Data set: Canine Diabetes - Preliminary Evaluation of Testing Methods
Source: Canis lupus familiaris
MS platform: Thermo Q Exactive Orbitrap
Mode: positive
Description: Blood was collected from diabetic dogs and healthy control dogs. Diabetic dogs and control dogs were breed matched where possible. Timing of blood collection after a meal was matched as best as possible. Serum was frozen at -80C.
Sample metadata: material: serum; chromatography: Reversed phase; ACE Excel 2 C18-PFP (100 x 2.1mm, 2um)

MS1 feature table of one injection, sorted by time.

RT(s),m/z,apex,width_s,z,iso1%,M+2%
600,141.091,2.0e5,16,-,-,-
600,402.133,1.5e5,4,-,-,-
600,97.065,1.5e5,8,-,-,-
600,151.111,1.5e5,27,-,-,-
600,305.044,1.1e5,4,-,-,-
600,560.262,1.1e5,5,-,-,-
600,109.065,1.1e5,7,-,-,-
600,118.065,8.7e4,3,-,-,-
600,121.065,8.6e4,3,-,-,-
600,300.642,8.4e4,5,-,-,-
600,84.058,8.4e4,5,-,-,-
600,535.272,7.6e4,3,-,-,-
600,245.044,9.0e5,3,-,-,-
600,111.541,7.0e5,8,-,-,-
600,194.052,5.8e5,4,2,18,-
600,172.057,5.3e5,4,2,18,-
600,230.175,4.5e5,3,-,-,-
600,119.049,4.1e5,4,-,-,-
600,224.128,3.7e5,3,-,-,-
600,201.570,2.0e5,3,-,-,-
600,107.049,1.9e5,3,-,-,-
600,346.070,1.7e5,3,-,-,-
600,175.536,1.7e5,3,-,-,-
600,164.069,1.7e5,3,-,-,-
600,152.560,1.5e5,3,-,-,-
600,366.085,1.3e5,4,-,-,-
600,223.049,1.2e5,3,-,-,-
600,131.031,1.2e5,3,-,-,-
600,140.036,1.0e5,3,-,-,-
600,98.096,9.7e4,3,-,-,-
600,361.106,8.8e4,4,-,-,-
601,169.122,1.9e5,29,-,-,-
601,377.185,1.8e5,4,-,-,-
601,197.153,8.9e4,13,-,-,-
602,265.081,4.7e5,4,-,-,-
602,216.195,2.3e5,3,-,-,-
602,91.504,1.3e5,4,-,-,-
602,213.111,1.3e5,4,-,-,-
603,220.133,2.1e5,3,-,-,-
603,162.076,2.0e5,4,-,-,-
603,263.161,1.8e5,4,-,-,-
603,234.115,1.5e5,3,-,-,-
603,349.258,1.5e5,3,-,-,-
604,237.109,2.1e5,3,-,-,-
604,191.104,9.4e4,10,-,-,-
604,232.154,7.7e4,3,-,-,-
605,82.022,5.8e5,3,-,-,-
605,103.031,4.2e5,228,-,-,-
605,102.062,2.4e5,6,-,-,-
605,83.517,1.8e5,9,-,-,-
605,82.019,1.1e5,9,-,-,-
605,385.182,8.0e4,3,-,-,-
605,146.499,7.9e4,32,-,-,-
607,295.151,1.0e5,5,-,-,-
607,225.111,8.6e4,3,-,-,-
607,109.022,7.1e5,227,-,-,-
607,82.022,5.7e5,6,-,-,-
607,90.507,3.9e5,8,-,-,-
607,255.943,7.8e4,46,-,-,-
608,208.039,4.4e5,296,-,-,-
608,83.517,1.8e5,6,-,-,-
608,162.076,1.5e5,3,-,-,-
608,513.271,1.3e5,3,-,-,-
608,183.138,9.3e4,10,-,-,-
608,506.264,8.0e4,3,-,-,-
609,79.018,2.0e5,17,-,-,-
609,323.145,1.3e5,4,-,-,-
609,82.518,7.5e4,81,-,-,-
610,213.146,6.4e5,3,1,9,-
610,191.164,4.3e5,3,-,-,-
610,311.146,2.1e5,3,-,-,-
610,143.106,1.3e5,21,-,-,-
611,347.229,3.1e5,3,-,-,-
611,209.117,9.7e4,3,-,-,-
611,141.127,8.6e4,9,-,-,-
611,89.008,1.8e5,18,-,-,-
611,91.504,1.7e5,12,-,-,-
612,73.532,1.7e5,14,-,-,-
614,102.007,2.9e5,21,-,-,-
614,349.258,1.7e5,3,-,-,-
614,152.947,8.3e4,50,-,-,-
616,83.517,2.2e5,6,-,-,-
617,295.151,1.2e5,3,-,-,-
617,82.022,5.7e5,6,-,-,-
617,91.504,1.9e5,9,-,-,-
617,221.091,1.9e5,3,-,-,-
617,239.163,1.2e5,4,-,-,-
617,279.156,7.7e4,4,-,-,-
619,82.537,3.5e5,9,-,-,-
619,94.546,2.3e5,265,-,-,-
620,335.221,7.0e5,3,1,20,-
620,353.232,6.8e5,4,-,-,-
620,216.606,5.5e5,4,2,24,-
620,317.210,2.2e5,3,-,-,-
620,83.517,2.0e5,3,-,-,-
620,388.269,1.5e5,3,-,-,-
620,393.224,1.4e5,2,-,-,-
620,109.101,1.2e5,3,-,-,-
620,174.067,8.0e4,5,-,-,-
621,500.378,2.3e5,6,1,29,-
621,227.127,1.3e5,3,-,-,-
621,171.138,1.2e5,6,-,-,-
621,82.537,3.3e5,6,-,-,-
621,89.008,1.5e5,7,-,-,-
621,73.532,1.5e5,12,-,-,-
621,77.999,1.4e5,36,-,-,-
623,427.266,1.3e5,3,-,-,-
624,288.216,5.0e5,3,-,-,-
624,291.216,2.1e5,5,1,19,-
624,313.198,1.8e5,5,1,21,-
624,193.973,1.7e5,83,-,-,-
624,308.242,1.6e5,5,-,-,-
624,82.022,6.1e5,26,-,-,-
624,102.061,3.1e5,54,-,-,-
624,95.044,2.7e5,11,-,-,-
624,311.146,1.9e5,11,-,-,-
625,90.548,8.2e4,53,-,-,-
626,169.075,1.3e5,3,-,-,-
626,199.132,1.0e5,4,-,-,-
627,123.080,2.9e5,5,-,-,-
627,88.076,2.4e5,238,-,-,-
627,520.279,2.4e5,4,2,65,-
627,181.122,1.6e5,4,-,-,-
627,144.138,1.0e5,4,-,-,-
627,369.188,1.0e5,5,-,-,-
627,513.271,2.1e5,3,-,-,-
627,79.018,1.9e5,11,-,-,-
628,427.266,8.3e5,3,1,24,-
628,405.284,6.0e5,3,-,-,-
628,242.632,3.1e5,3,2,31,-
628,387.273,2.3e5,6,-,-,-
628,422.310,1.6e5,3,-,-,-
628,237.184,1.3e5,3,-,-,-
628,222.119,9.6e4,3,-,-,-
629,186.018,1.5e5,83,-,-,-
630,155.106,2.8e5,6,-,-,-
630,95.044,2.5e5,17,-,-,-
630,147.062,8.0e4,3,-,-,-
631,83.517,1.9e5,12,-,-,-
631,289.154,7.7e4,3,-,-,-
632,91.504,1.8e5,11,-,-,-
633,226.180,8.5e5,3,-,-,-
633,266.172,4.9e5,3,-,-,-
634,188.070,2.4e5,3,-,-,-
635,90.507,5.2e5,21,-,-,-
635,387.273,4.0e5,3,-,-,-
635,405.284,3.6e5,3,-,-,-
635,242.632,3.5e5,3,-,-,-
635,422.310,2.5e5,3,-,-,-
635,222.119,1.6e5,3,-,-,-
635,230.175,1.5e5,4,-,-,-
635,235.130,1.3e5,5,-,-,-
635,213.148,1.1e5,5,-,-,-
635,195.138,7.8e4,9,-,-,-
636,323.146,1.6e5,5,-,-,-
637,209.153,1.6e5,3,-,-,-
637,229.143,8.4e4,4,-,-,-
638,91.504,2.0e5,5,-,-,-
638,155.143,1.5e5,14,-,-,-
639,83.517,1.9e5,23,-,-,-
639,238.143,1.0e5,3,-,-,-
640,464.282,4.8e5,5,1,28,-
640,482.293,2.7e5,5,1,39,-
640,199.180,2.5e5,3,-,-,-
640,214.180,2.1e5,14,1,14,-
640,180.528,2.0e5,3,-,-,-
640,517.330,1.9e5,5,1,31,-
640,522.285,1.2e5,5,1,34,-
640,175.036,1.1e5,3,-,-,-
640,538.250,1.0e5,5,1,50,-
640,215.127,9.7e4,4,-,-,-
640,181.122,7.9e4,7,-,-,-
641,527.287,3.6e5,3,-,-,-
641,167.070,2.5e5,3,-,-,-
641,256.107,2.5e5,3,-,-,-
642,210.185,3.9e5,3,-,-,-
642,208.080,2.9e5,3,-,-,-
642,295.153,2.6e5,3,-,-,-
642,236.162,2.4e5,15,1,16,-
642,89.008,1.7e5,17,-,-,-
642,73.532,1.4e5,5,-,-,-
642,102.007,2.7e5,24,-,-,-
642,79.018,1.6e5,3,-,-,-
643,90.507,6.1e5,8,-,-,-
643,558.421,2.2e5,6,1,32,-
646,335.221,2.8e5,3,-,-,-
646,353.232,2.5e5,3,-,-,-
646,216.606,1.0e5,2,-,-,-
646,156.042,9.5e4,37,-,-,-
646,398.311,9.3e4,10,1,26,-
646,317.211,8.8e4,3,-,-,-
646,79.018,1.8e5,12,-,-,-
646,311.145,9.4e4,3,-,-,-
646,131.552,9.0e4,133,-,-,-
646,151.111,8.5e4,5,-,-,-
647,90.507,5.6e5,3,-,-,-
647,91.504,2.7e5,5,-,-,-
647,327.141,1.5e5,4,-,-,-
649,482.293,3.2e5,5,1,31,-
649,522.285,2.4e5,5,1,29,-
649,464.282,2.3e5,5,1,40,-
649,538.250,2.1e5,5,1,32,-
649,517.330,1.5e5,5,1,39,-
649,73.532,1.3e5,7,-,-,-
649,166.086,7.6e4,4,-,-,-
650,89.008,1.7e5,6,-,-,-
650,102.064,8.1e4,7,-,-,-
652,187.126,6.1e5,3,-,-,-
652,427.266,1.1e5,6,-,-,-
653,112.076,6.9e5,3,-,-,-
653,148.549,5.3e5,3,-,-,-
653,86.096,4.8e5,3,-,-,-
653,84.064,3.6e5,47,-,-,-
653,199.107,3.6e5,3,-,-,-
653,147.570,3.4e5,3,-,-,-
653,215.578,3.3e5,3,-,-,-
653,127.056,2.6e5,3,-,-,-
653,276.118,2.5e5,3,-,-,-
653,352.154,2.4e5,3,-,-,-
653,97.076,2.1e5,132,-,-,-
653,311.127,2.1e5,3,-,-,-
653,136.062,1.9e5,3,-,-,-
653,296.091,1.8e5,3,-,-,-
653,255.064,1.7e5,3,-,-,-
653,157.555,1.7e5,3,-,-,-
653,467.094,1.6e5,3,-,-,-
653,106.041,1.5e5,3,-,-,-
653,134.540,1.4e5,3,-,-,-
653,155.054,1.0e5,3,-,-,-
653,115.046,9.2e4,3,-,-,-
653,339.141,8.7e4,13,-,-,-
654,82.022,4.6e5,18,-,-,-
654,89.008,1.9e5,5,-,-,-
654,163.075,1.0e5,4,-,-,-
655,89.507,9.3e5,16,-,-,-
655,70.012,6.2e5,29,-,-,-
655,261.109,3.9e5,4,1,16,-
655,171.138,9.3e4,8,-,-,-
655,239.127,7.9e4,4,-,-,-
656,269.138,5.2e5,3,-,-,-
657,353.229,9.3e5,3,1,19,-
657,205.614,7.8e5,3,2,21,-
657,512.334,7.2e5,6,1,27,5
657,313.237,5.9e5,3,-,-,-
657,275.644,2.2e5,6,2,23,-
657,348.274,2.2e5,3,-,-,-
657,235.113,1.4e5,2,-,-,-
657,139.112,1.3e5,29,-,-,-
657,163.111,9.6e4,4,-,-,-
657,391.284,7.8e4,93,-,-,-
658,366.284,2.0e5,5,1,18,-
658,387.273,1.4e5,5,-,-,-
658,371.240,1.1e5,5,-,-,-
660,90.507,7.5e5,16,-,-,-
660,104.107,4.5e5,6,-,-,-
660,253.104,1.4e5,3,-,-,-
660,73.532,1.2e5,10,-,-,-
661,91.504,3.1e5,13,-,-,-
661,92.522,2.8e5,6,-,-,-
661,223.114,1.0e5,3,-,-,-
662,261.109,6.5e5,3,1,14,-
662,239.127,1.9e5,3,-,-,-
662,163.075,8.9e4,5,-,-,-
663,163.039,2.9e5,4,-,-,-
663,195.065,1.5e5,4,-,-,-
664,205.614,8.5e5,4,2,26,-
664,192.138,7.8e5,4,-,-,-
664,295.226,6.7e5,4,-,-,-
664,405.284,5.8e5,5,1,27,-
664,222.119,2.6e5,5,2,21,-
664,235.113,1.5e5,3,-,-,-
664,213.600,1.5e5,4,-,-,-
664,214.600,8.1e4,3,-,-,-
664,313.237,7.9e5,3,-,-,-
664,348.274,3.0e5,4,-,-,-
664,327.141,2.9e5,4,1,16,-
664,185.116,1.6e5,4,-,-,-
664,385.183,1.2e5,4,-,-,-
665,195.174,2.3e5,4,-,-,-
665,177.163,1.1e5,4,-,-,-
665,199.169,1.1e5,5,-,-,-
666,92.522,3.0e5,25,-,-,-
666,89.008,2.1e5,13,-,-,-
666,616.463,1.7e5,6,1,32,-
666,83.517,1.4e5,3,-,-,-
666,73.532,1.2e5,9,-,-,-
668,500.379,1.1e5,9,1,28,-
668,135.080,9.1e4,3,-,-,-
668,107.049,7.6e4,3,-,-,-
668,253.081,7.8e5,3,1,12,-
668,209.092,3.4e5,3,-,-,-
668,95.044,2.3e5,17,-,-,-
668,79.018,1.7e5,20,-,-,-
668,311.146,1.2e5,3,-,-,-
668,309.144,1.0e5,3,-,-,-
668,172.169,9.9e4,3,-,-,-
669,89.507,9.3e5,13,-,-,-
669,123.049,8.3e5,245,-,-,-
669,82.022,4.4e5,19,-,-,-
669,373.273,3.4e5,3,-,-,-
669,181.040,3.1e5,4,2,20,-
669,355.262,1.5e5,3,-,-,-
669,223.063,1.1e5,4,-,-,-
670,157.122,2.0e5,8,-,-,-
670,134.045,7.2e5,3,-,-,-
670,196.096,3.0e5,3,-,-,-
670,102.063,1.9e5,8,-,-,-
670,178.034,1.6e5,3,-,-,-
670,293.171,9.6e4,4,-,-,-
671,91.504,3.7e5,13,-,-,-
671,89.008,2.1e5,5,-,-,-
671,456.353,1.7e5,9,1,26,-
671,341.156,7.7e4,4,-,-,-
672,155.106,2.2e5,6,-,-,-
672,83.517,1.7e5,8,-,-,-
673,183.138,1.1e5,10,-,-,-
673,90.507,8.8e5,11,-,-,-
673,412.326,1.5e5,7,1,28,-
673,84.044,1.1e5,422,-,-,-
675,168.085,1.3e5,4,-,-,-
675,102.141,7.8e4,7,-,-,-
676,215.164,3.5e5,4,-,-,-
676,197.153,1.8e5,4,-,-,-
677,229.179,9.6e4,16,-,-,-
678,134.045,5.8e5,3,-,-,-
678,211.169,2.5e5,17,1,19,-
678,178.034,1.7e5,3,-,-,-
678,79.018,1.5e5,42,-,-,-
678,149.521,1.2e5,3,-,-,-
679,268.188,4.2e5,17,-,-,-
680,266.151,2.1e5,15,1,26,-
680,91.008,7.8e4,32,-,-,-
681,174.601,3.2e5,15,2,22,-
681,193.158,1.8e5,18,-,-,-
681,175.148,8.7e4,15,-,-,-
681,281.172,8.2e4,6,-,-,-
681,690.499,8.1e4,11,-,-,-
681,225.196,3.9e5,3,-,-,-
681,90.977,1.1e5,185,-,-,-
682,166.097,1.7e5,82,-,-,-
682,83.517,1.5e5,14,-,-,-
683,70.012,5.1e5,5,-,-,-
683,331.247,2.4e5,5,-,-,-
683,261.138,1.8e5,4,-,-,-
684,89.008,2.5e5,17,-,-,-
684,181.122,1.7e5,4,-,-,-
684,185.153,1.0e5,10,-,-,-
684,273.253,3.1e5,14,-,-,-
684,259.237,2.4e5,13,-,-,-
684,646.473,9.7e4,8,1,43,-
684,149.023,9.6e4,3,-,-,-
685,164.060,7.0e5,3,-,-,-
685,154.033,5.8e5,3,-,-,-
685,186.055,4.4e5,3,-,-,-
685,173.046,3.3e5,3,-,-,-
685,376.201,2.4e5,4,-,-,-
685,145.530,2.4e5,3,-,-,-
685,310.101,2.4e5,3,-,-,-
685,152.533,2.3e5,3,2,19,-
685,151.533,2.0e5,3,-,-,-
685,103.054,2.0e5,3,-,-,-
685,149.059,2.0e5,3,-,-,-
685,386.138,1.8e5,3,-,-,-
685,131.049,1.7e5,3,-,-,-
685,172.045,1.7e5,3,-,-,-
685,193.573,1.4e5,3,-,-,-
685,345.111,1.4e5,3,-,-,-
685,289.049,1.4e5,3,-,-,-
685,330.075,1.2e5,3,-,-,-
685,602.447,1.2e5,12,1,39,-
685,167.537,1.1e5,3,-,-,-
685,493.353,1.0e5,12,2,54,-
685,144.563,1.0e5,3,-,-,-
685,174.044,9.9e4,3,-,-,-
685,350.090,9.9e4,3,-,-,-
685,153.531,9.1e4,3,-,-,-
685,515.365,9.0e4,11,-,-,-
685,98.096,8.2e4,3,-,-,-
686,84.064,6.8e5,11,-,-,-
686,171.138,1.9e5,9,-,-,-
686,674.505,1.2e5,6,1,37,-
686,84.058,1.1e5,6,-,-,-
687,130.065,8.7e5,4,-,-,-
687,231.076,6.6e5,3,-,-,-
687,172.038,4.3e5,4,-,-,-
687,301.074,3.3e5,3,-,-,-
687,328.059,2.8e5,4,-,-,-
687,146.060,2.1e5,4,-,-,-
687,173.539,2.0e5,3,-,-,-
687,183.565,1.7e5,3,-,-,-
687,132.081,1.7e5,3,-,-,-
687,151.525,1.7e5,4,-,-,-
687,142.539,1.5e5,3,-,-,-
687,704.436,1.1e5,6,-,-,-
687,117.056,1.1e5,5,-,-,-
687,118.065,9.8e4,4,-,-,-
687,353.229,7.6e4,8,-,-,-
687,163.052,8.8e5,4,2,15,-
687,171.038,2.9e5,3,-,-,-
687,424.326,2.6e5,6,1,26,-
